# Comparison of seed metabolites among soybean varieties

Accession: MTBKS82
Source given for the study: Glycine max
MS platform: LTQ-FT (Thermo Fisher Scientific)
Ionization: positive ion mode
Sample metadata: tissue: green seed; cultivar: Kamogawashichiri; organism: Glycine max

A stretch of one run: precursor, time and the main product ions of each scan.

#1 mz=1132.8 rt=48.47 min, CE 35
1101.5 <100> 1102.4 <5>

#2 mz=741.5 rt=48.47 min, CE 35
599.5 <100> 600.5 <39> 601.6 <7>

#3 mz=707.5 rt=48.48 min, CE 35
317.3 <5> 595.4 <100> 596.5 <23>

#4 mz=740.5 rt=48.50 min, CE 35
595.5 <8> 599.5 <100> 600.5 <34>

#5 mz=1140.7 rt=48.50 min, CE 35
1010.6 <4> 1053.7 <4> 1081.6 <100> 1082.6 <57> 1083.6 <23> 1084.7 <5> 1121.7 <42> 1122.7 <25> 1123.7 <10>

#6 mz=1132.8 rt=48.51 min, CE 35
1101.5 <100>

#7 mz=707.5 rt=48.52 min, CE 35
595.5 <100> 596.5 <24>

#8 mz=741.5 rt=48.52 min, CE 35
596.5 <4> 599.5 <100> 600.5 <38> 601.6 <6>

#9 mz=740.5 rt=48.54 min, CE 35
595.5 <6> 599.5 <100> 600.5 <28>

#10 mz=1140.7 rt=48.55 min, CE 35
1081.7 <100> 1082.6 <49> 1083.7 <20> 1084.8 <6> 1121.7 <40> 1122.7 <22> 1123.7 <10> 1124.6 <5>

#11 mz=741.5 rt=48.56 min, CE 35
599.5 <100> 600.5 <40> 601.5 <8>

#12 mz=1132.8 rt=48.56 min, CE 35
1043.5 <5> 1101.4 <100> 1102.6 <5>

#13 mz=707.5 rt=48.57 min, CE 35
595.5 <100> 596.5 <21>

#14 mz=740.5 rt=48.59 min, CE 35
595.5 <7> 599.4 <100> 600.5 <36>

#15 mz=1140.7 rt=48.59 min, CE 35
1010.6 <5> 1081.6 <100> 1082.7 <56> 1083.7 <22> 1084.8 <5> 1121.6 <37> 1122.7 <21> 1123.7 <8>

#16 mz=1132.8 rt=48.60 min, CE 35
1043.4 <6> 1101.5 <100> 1102.5 <6>

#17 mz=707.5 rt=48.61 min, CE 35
595.5 <100> 596.6 <22>

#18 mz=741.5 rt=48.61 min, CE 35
599.4 <100> 600.5 <40> 601.5 <6>

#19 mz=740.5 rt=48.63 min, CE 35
595.5 <7> 599.5 <100> 600.5 <38>

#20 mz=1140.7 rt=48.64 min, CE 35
1081.6 <100> 1082.7 <57> 1083.7 <25> 1084.7 <6> 1121.7 <41> 1122.7 <19> 1123.7 <8>

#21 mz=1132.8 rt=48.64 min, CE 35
1101.4 <100> 1102.4 <4>

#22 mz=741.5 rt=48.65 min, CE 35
599.5 <100> 600.5 <40> 601.5 <6>

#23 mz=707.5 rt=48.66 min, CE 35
595.5 <100> 596.6 <23>

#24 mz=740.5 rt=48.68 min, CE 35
595.5 <7> 599.5 <100> 600.5 <35>

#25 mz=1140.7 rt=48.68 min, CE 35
1010.6 <5> 1081.6 <100> 1082.7 <61> 1083.7 <21> 1084.7 <7> 1121.7 <39> 1122.7 <24> 1123.7 <13>

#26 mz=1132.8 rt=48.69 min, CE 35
1101.5 <100>

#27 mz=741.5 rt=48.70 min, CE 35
599.5 <100> 600.5 <37> 601.5 <8>

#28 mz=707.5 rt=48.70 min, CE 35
595.5 <100> 596.5 <20>

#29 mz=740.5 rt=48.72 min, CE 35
595.5 <8> 599.5 <100> 600.5 <30>

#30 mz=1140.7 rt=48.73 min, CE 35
1010.6 <4> 1081.6 <100> 1082.7 <51> 1083.7 <23> 1084.7 <7> 1121.7 <39> 1122.6 <25> 1123.6 <11>
